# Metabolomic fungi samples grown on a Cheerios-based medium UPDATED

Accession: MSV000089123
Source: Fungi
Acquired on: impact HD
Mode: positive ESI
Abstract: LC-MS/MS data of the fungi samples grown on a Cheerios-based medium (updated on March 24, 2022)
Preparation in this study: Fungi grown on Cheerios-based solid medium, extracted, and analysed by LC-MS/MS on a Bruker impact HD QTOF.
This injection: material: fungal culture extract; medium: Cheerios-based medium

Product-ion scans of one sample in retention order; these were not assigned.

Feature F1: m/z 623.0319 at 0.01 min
mz,abundance
623.0324,1.000
558.0152,0.232
540.0057,0.799
477.9880,0.338
475.9929,0.147
455.9893,0.161
415.9727,0.104
413.9777,0.123
393.9720,0.149
331.9544,0.093

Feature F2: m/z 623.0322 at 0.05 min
mz,abundance
623.0330,1.000
558.0156,0.220
541.0095,0.085
540.0057,0.817
477.9901,0.275
475.9933,0.126
455.9846,0.139
415.9720,0.126
413.9792,0.093
393.9695,0.137

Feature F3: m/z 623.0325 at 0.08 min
mz,abundance
623.0319,1.000
558.0164,0.300
541.0074,0.121
540.0062,0.861
477.9893,0.392
475.9946,0.196
455.9868,0.187
413.9778,0.117
393.9707,0.214
331.9536,0.119

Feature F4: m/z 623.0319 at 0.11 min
mz,abundance
623.0323,1.000
558.0156,0.266
541.0102,0.112
540.0060,0.730
477.9882,0.283
475.9930,0.163
455.9875,0.134
415.9734,0.087
413.9771,0.107
393.9704,0.131

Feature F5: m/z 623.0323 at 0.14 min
mz,abundance
623.0331,1.000
558.0168,0.279
541.0089,0.095
540.0054,0.858
477.9889,0.297
475.9915,0.204
455.9879,0.185
415.9731,0.103
413.9766,0.093
393.9714,0.146

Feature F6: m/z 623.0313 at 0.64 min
mz,abundance
623.0320,1.000
558.0157,0.247
541.0087,0.100
540.0048,0.774
477.9888,0.283
475.9940,0.185
455.9877,0.154
415.9724,0.104
413.9744,0.109
393.9684,0.153

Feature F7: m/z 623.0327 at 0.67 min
mz,abundance
623.0316,1.000
558.0159,0.284
540.0067,0.788
477.9893,0.320
475.9932,0.180
455.9886,0.151
415.9719,0.117
413.9783,0.121
393.9708,0.162
331.9538,0.096

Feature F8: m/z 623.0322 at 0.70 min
mz,abundance
623.0317,1.000
558.0158,0.283
540.0058,0.764
477.9882,0.328
475.9919,0.165
455.9853,0.115
415.9725,0.102
413.9758,0.109
393.9711,0.157
331.9539,0.099

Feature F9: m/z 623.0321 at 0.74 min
mz,abundance
623.0322,1.000
558.0165,0.280
540.0054,0.770
477.9881,0.248
475.9930,0.190
455.9872,0.161
415.9742,0.096
413.9757,0.135
393.9702,0.179
331.9553,0.092

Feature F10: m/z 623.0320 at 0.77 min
mz,abundance
623.0328,1.000
558.0159,0.234
541.0078,0.110
540.0052,0.842
477.9865,0.260
475.9937,0.160
455.9847,0.133
415.9726,0.100
413.9760,0.120
393.9711,0.164

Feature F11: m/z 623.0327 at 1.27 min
mz,abundance
623.0326,1.000
558.0175,0.234
541.0085,0.104
540.0061,0.765
477.9911,0.286
475.9918,0.162
455.9887,0.118
415.9758,0.096
413.9756,0.115
393.9704,0.212

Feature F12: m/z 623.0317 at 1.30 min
mz,abundance
623.0323,1.000
558.0158,0.238
541.0103,0.103
540.0052,0.796
477.9886,0.317
475.9931,0.168
455.9874,0.154
415.9722,0.120
413.9769,0.115
393.9711,0.151

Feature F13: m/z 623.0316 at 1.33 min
mz,abundance
623.0326,1.000
558.0165,0.266
541.0078,0.105
540.0065,0.873
477.9896,0.314
475.9944,0.184
455.9848,0.123
415.9694,0.100
413.9764,0.073
393.9706,0.156

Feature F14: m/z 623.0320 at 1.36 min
mz,abundance
623.0325,1.000
558.0158,0.246
541.0064,0.093
540.0065,0.757
477.9886,0.269
475.9928,0.168
455.9887,0.148
413.9761,0.110
393.9703,0.177
351.9587,0.089

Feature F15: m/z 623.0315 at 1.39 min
mz,abundance
623.0312,1.000
558.0162,0.299
541.0075,0.110
540.0062,0.841
477.9909,0.250
475.9945,0.194
455.9874,0.163
415.9726,0.114
393.9708,0.191
331.9518,0.105

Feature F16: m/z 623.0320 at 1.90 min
mz,abundance
623.0331,1.000
558.0162,0.255
541.0084,0.098
540.0054,0.880
477.9899,0.291
475.9946,0.165
455.9862,0.171
415.9753,0.129
413.9760,0.117
393.9706,0.169

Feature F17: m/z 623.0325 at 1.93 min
mz,abundance
623.0311,1.000
558.0164,0.284
540.0056,0.848
477.9891,0.292
475.9940,0.191
455.9857,0.126
415.9721,0.097
413.9765,0.129
393.9709,0.171
331.9514,0.083

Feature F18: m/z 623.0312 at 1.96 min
mz,abundance
623.0324,1.000
558.0163,0.271
541.0103,0.098
540.0059,0.830
477.9901,0.273
475.9908,0.175
455.9863,0.158
415.9696,0.099
413.9761,0.097
393.9693,0.161

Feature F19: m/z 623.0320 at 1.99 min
mz,abundance
623.0323,1.000
558.0167,0.284
540.0063,0.950
477.9895,0.357
475.9958,0.200
455.9883,0.183
415.9733,0.132
413.9777,0.103
393.9708,0.192
331.9550,0.099

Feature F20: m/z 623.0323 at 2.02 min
mz,abundance
623.0327,1.000
558.0157,0.300
541.0071,0.106
540.0057,0.837
477.9908,0.308
475.9929,0.161
455.9865,0.150
413.9787,0.115
393.9706,0.181
331.9539,0.092

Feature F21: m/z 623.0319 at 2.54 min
mz,abundance
623.0318,1.000
558.0175,0.242
540.0058,0.898
477.9890,0.298
475.9926,0.179
455.9875,0.136
415.9710,0.119
413.9767,0.137
393.9737,0.173
331.9527,0.093

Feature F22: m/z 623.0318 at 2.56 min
mz,abundance
623.0319,1.000
558.0165,0.279
541.0103,0.092
540.0063,0.911
477.9884,0.301
475.9941,0.155
455.9880,0.157
415.9716,0.088
413.9761,0.131
393.9713,0.169

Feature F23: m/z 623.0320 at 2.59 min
mz,abundance
623.0319,1.000
558.0161,0.253
541.0082,0.108
540.0056,0.902
477.9873,0.316
475.9939,0.151
455.9889,0.171
415.9716,0.133
413.9774,0.096
393.9720,0.154

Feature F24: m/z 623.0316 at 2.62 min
mz,abundance
623.0321,1.000
558.0150,0.259
541.0080,0.109
540.0060,0.778
477.9872,0.327
475.9933,0.218
455.9864,0.135
415.9723,0.105
413.9789,0.112
393.9709,0.188

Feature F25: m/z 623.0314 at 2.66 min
mz,abundance
623.0330,1.000
558.0159,0.233
541.0125,0.089
540.0063,0.719
477.9908,0.229
475.9919,0.143
455.9871,0.130
413.9740,0.075
393.9704,0.145
331.9521,0.077

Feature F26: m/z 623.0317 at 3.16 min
mz,abundance
623.0312,1.000
558.0161,0.251
540.0060,0.821
477.9890,0.375
475.9939,0.182
455.9865,0.133
415.9711,0.089
413.9778,0.090
393.9713,0.177
331.9532,0.080

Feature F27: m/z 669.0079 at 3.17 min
mz,abundance
667.1884,0.081
364.9831,0.101
357.1546,0.077
346.9992,0.662
346.0071,0.097
345.0019,1.000
341.1480,0.105
274.9928,0.170
209.0790,0.086
169.9776,0.086

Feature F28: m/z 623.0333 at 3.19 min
mz,abundance
623.0312,1.000
558.0174,0.301
540.0061,0.776
477.9896,0.296
475.9930,0.153
455.9842,0.123
415.9729,0.109
413.9776,0.127
393.9691,0.122
331.9541,0.088

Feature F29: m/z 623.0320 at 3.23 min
mz,abundance
623.0329,1.000
558.0164,0.251
541.0107,0.075
540.0058,0.786
477.9896,0.243
475.9926,0.152
455.9877,0.125
415.9743,0.087
413.9761,0.084
393.9724,0.112

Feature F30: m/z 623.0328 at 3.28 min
mz,abundance
623.0316,1.000
558.0157,0.240
541.0091,0.116
540.0060,0.758
477.9884,0.275
475.9935,0.146
455.9864,0.156
415.9732,0.111
393.9687,0.167
331.9537,0.092

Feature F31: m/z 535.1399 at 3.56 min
mz,abundance
535.1414,0.276
471.1058,0.557
470.1115,0.265
469.1087,1.000
443.1102,0.306
441.1151,0.542
413.0697,0.337
411.0676,0.614
399.0659,0.350
241.0054,0.466

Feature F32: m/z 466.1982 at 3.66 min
mz,abundance
466.1959,0.183
464.1856,0.141
394.1742,0.129
298.1289,0.062
297.1252,0.196
269.1287,0.138
252.1222,0.228
251.1184,1.000
237.0991,0.070
236.0943,0.300

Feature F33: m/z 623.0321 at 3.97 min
mz,abundance
623.0311,1.000
558.0149,0.257
541.0060,0.095
540.0051,0.797
477.9906,0.207
475.9933,0.130
455.9848,0.129
415.9718,0.091
413.9798,0.146
393.9695,0.152

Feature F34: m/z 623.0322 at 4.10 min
mz,abundance
623.0313,1.000
558.0172,0.294
540.0054,0.852
477.9900,0.312
475.9925,0.197
455.9862,0.161
415.9718,0.124
413.9737,0.108
393.9689,0.187
231.1378,0.181

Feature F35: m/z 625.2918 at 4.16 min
mz,abundance
625.2908,1.000
623.0309,0.138
622.0287,0.469
558.0174,0.023
540.0052,0.058
418.1146,0.034

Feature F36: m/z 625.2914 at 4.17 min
mz,abundance
625.2917,0.643
623.0318,0.281
622.0291,1.000
558.0150,0.049
540.0081,0.113
477.9897,0.055

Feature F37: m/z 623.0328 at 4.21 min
mz,abundance
623.0323,1.000
558.0139,0.310
541.0106,0.083
540.0067,0.807
477.9878,0.265
475.9936,0.119
455.9854,0.118
413.9753,0.106
393.9699,0.196
331.9529,0.092

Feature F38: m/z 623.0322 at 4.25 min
mz,abundance
623.0335,1.000
607.2826,0.149
558.0183,0.276
540.0063,0.944
477.9902,0.358
475.9940,0.182
455.9861,0.153
415.9751,0.097
413.9793,0.137
393.9696,0.152

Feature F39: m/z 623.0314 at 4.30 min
mz,abundance
623.0329,1.000
558.0164,0.224
541.0106,0.086
540.0063,0.791
477.9901,0.307
475.9929,0.142
455.9868,0.111
413.9751,0.117
393.9707,0.120
331.9546,0.069

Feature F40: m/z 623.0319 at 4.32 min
mz,abundance
623.0311,1.000
558.0174,0.291
540.0056,0.925
477.9888,0.303
475.9933,0.147
455.9869,0.127
415.9735,0.118
413.9793,0.114
393.9709,0.182
331.9558,0.114

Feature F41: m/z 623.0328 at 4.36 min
mz,abundance
623.0309,1.000
558.0182,0.249
540.0067,0.799
477.9890,0.305
475.9936,0.181
455.9863,0.168
413.9753,0.114
393.9700,0.119
351.9615,0.095
331.9531,0.095

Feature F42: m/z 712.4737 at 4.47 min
mz,abundance
689.5078,0.294
636.3718,0.212
604.4565,0.163
551.3214,0.210
434.3496,0.426
338.2079,1.000
310.2116,0.184
239.1394,0.813
211.1430,0.302
140.0705,0.263

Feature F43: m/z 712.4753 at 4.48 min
mz,abundance
689.5068,0.360
604.4559,0.221
551.3181,0.219
434.3472,0.439
338.2076,1.000
325.0722,0.264
310.2125,0.220
239.1393,0.848
211.1448,0.382
140.0692,0.325

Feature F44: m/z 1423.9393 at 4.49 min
mz,abundance
1423.9396,1.000
285.8593,0.021
137.0528,0.019
113.0585,0.024

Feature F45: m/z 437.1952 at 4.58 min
mz,abundance
437.1976,1.000
303.1247,0.078
267.1196,0.066
241.1199,0.070
209.0791,0.090
123.0814,0.081
123.0425,0.104
121.1012,0.083
121.0630,0.068
97.0652,0.071

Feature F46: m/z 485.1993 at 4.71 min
mz,abundance
244.1051,0.082
243.1025,0.329
181.0833,0.102
166.0571,0.101
165.0541,1.000
123.0793,0.080
123.0418,0.097
121.0623,0.078
119.0845,0.329
105.0325,0.092

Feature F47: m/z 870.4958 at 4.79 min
mz,abundance
639.3909,0.254
638.3864,0.758
539.3199,0.331
446.2479,0.288
445.2448,1.000
360.1919,0.241
347.1803,0.190
346.1763,0.999
318.1806,0.202
199.1080,0.374

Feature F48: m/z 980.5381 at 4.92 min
mz,abundance
841.4832,0.223
638.3842,0.203
542.2943,0.205
446.2470,0.254
445.2456,1.000
397.2440,0.237
360.1922,0.230
346.1761,0.557
334.1768,0.900
320.1596,0.431

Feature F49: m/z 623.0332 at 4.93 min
mz,abundance
623.0328,0.975
558.0173,0.278
541.0104,0.159
540.0068,1.000
477.9908,0.449
475.9948,0.148
455.9912,0.151
415.9736,0.131
413.9805,0.119
393.9711,0.143

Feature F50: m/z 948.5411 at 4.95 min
mz,abundance
841.4833,0.209
624.3742,0.349
542.2979,0.463
468.2816,0.355
446.2495,0.198
445.2447,1.000
360.1921,0.568
347.1794,0.176
346.1763,0.525
286.1771,0.779

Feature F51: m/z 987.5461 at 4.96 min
mz,abundance
636.3744,0.201
542.3002,0.204
529.2106,0.189
516.2801,0.249
446.2500,0.201
445.2460,0.547
360.1920,0.224
346.1760,0.469
335.1790,0.209
334.1769,1.000

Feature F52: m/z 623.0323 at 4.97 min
mz,abundance
623.0325,1.000
558.0165,0.284
541.0098,0.134
540.0054,0.752
477.9901,0.361
475.9922,0.125
455.9894,0.146
415.9716,0.101
413.9753,0.083
393.9704,0.114

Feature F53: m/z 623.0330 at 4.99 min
mz,abundance
623.0317,1.000
558.0192,0.280
541.0111,0.094
540.0059,0.810
477.9901,0.293
475.9921,0.155
455.9849,0.116
415.9704,0.101
413.9765,0.099
393.9701,0.171

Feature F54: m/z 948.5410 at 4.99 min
mz,abundance
841.4828,0.281
638.3840,0.329
528.2784,0.409
468.2820,0.331
446.2475,0.296
445.2462,1.000
360.1916,0.325
346.1767,0.901
286.1756,0.719
277.1553,0.361

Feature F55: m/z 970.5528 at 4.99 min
mz,abundance
638.3863,0.443
461.2381,0.309
445.2449,1.000
376.1876,0.378
362.1694,0.277
360.1922,0.333
346.1743,0.666
334.1759,0.340
300.1921,0.933
286.1769,0.315

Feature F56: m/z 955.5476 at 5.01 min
mz,abundance
638.3885,0.282
542.2980,0.259
468.2823,0.263
446.2479,0.314
445.2449,1.000
360.1926,0.391
346.1761,0.801
286.1764,0.633
277.1546,0.371
199.1082,0.206

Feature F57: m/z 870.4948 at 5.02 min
mz,abundance
625.3727,0.321
624.3709,0.947
539.3154,0.321
446.2448,0.216
445.2447,1.000
397.2470,0.206
347.1794,0.214
346.1761,0.966
199.1069,0.356
130.0857,0.249

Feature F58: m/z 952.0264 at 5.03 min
mz,abundance
841.4789,0.271
638.3876,0.260
542.2966,0.225
446.2479,0.313
445.2436,1.000
360.1932,0.277
346.1755,0.723
286.1759,0.263
277.1547,0.739
263.1388,0.654

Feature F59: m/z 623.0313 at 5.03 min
mz,abundance
623.0323,1.000
558.0161,0.261
540.0064,0.785
477.9894,0.271
475.9926,0.175
455.9865,0.129
415.9720,0.135
413.9775,0.115
393.9710,0.164
331.9568,0.065

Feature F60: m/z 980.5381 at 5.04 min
mz,abundance
841.4844,0.188
624.3698,0.274
558.2914,0.369
516.2814,0.272
446.2461,0.229
445.2440,0.830
376.1864,0.448
346.1757,0.486
335.1789,0.213
334.1757,1.000
